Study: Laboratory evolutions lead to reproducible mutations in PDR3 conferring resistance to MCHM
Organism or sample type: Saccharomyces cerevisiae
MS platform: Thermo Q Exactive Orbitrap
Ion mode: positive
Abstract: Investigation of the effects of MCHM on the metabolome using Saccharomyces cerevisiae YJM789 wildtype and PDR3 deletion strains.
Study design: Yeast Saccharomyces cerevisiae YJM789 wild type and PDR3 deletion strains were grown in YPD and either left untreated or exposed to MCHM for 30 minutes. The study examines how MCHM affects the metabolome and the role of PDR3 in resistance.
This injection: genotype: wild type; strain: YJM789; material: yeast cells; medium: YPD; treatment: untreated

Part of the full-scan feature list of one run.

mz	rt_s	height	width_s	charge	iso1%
243.027	182	1.1e5	3	-	-
167.982	182	1.1e5	5	-	-
549.247	183	1.3e6	3	3	69
133.033	183	8.1e5	13	-	-
545.738	183	5.0e5	6	2	63
116.525	183	1.5e5	4	-	-
405.727	184	1.4e6	3	2	50
254.817	184	4.8e5	3	-	-
151.023	184	1.8e5	5	-	-
260.002	184	1.7e5	5	-	-
130.098	184	2.1e5	22	-	-
61.049	184	1.7e5	3	-	-
120.081	184	1.6e5	14	-	-
268.176	184	1.5e5	6	-	-
395.855	185	1.0e6	6	3	72
256.176	185	1.7e5	7	-	-
63.045	185	1.4e5	9	-	-
91.006	186	2.2e6	4	1	13
132.032	186	2.0e6	4	-	-
112.021	186	1.8e6	3	-	-
491.547	186	1.7e6	4	-	-
157.989	186	1.2e6	4	-	-
236.957	186	1.2e6	5	-	-
92.504	186	1.1e6	4	-	-
227.010	186	7.8e5	4	-	-
491.882	186	7.2e5	4	3	57
199.015	186	7.1e5	4	-	-
134.032	186	6.1e5	5	-	-
277.974	186	5.4e5	6	-	-
209.013	186	5.4e5	4	-	-
143.981	186	4.8e5	5	-	-
207.477	186	3.9e5	5	-	-
236.948	186	3.7e5	5	-	-
266.968	186	3.6e5	6	-	-
289.889	186	3.4e5	5	-	-
175.014	186	3.1e5	5	-	-
160.009	186	2.8e5	4	-	-
159.987	186	2.7e5	3	-	-
279.970	186	2.5e5	4	-	-
92.005	186	2.5e5	4	-	-
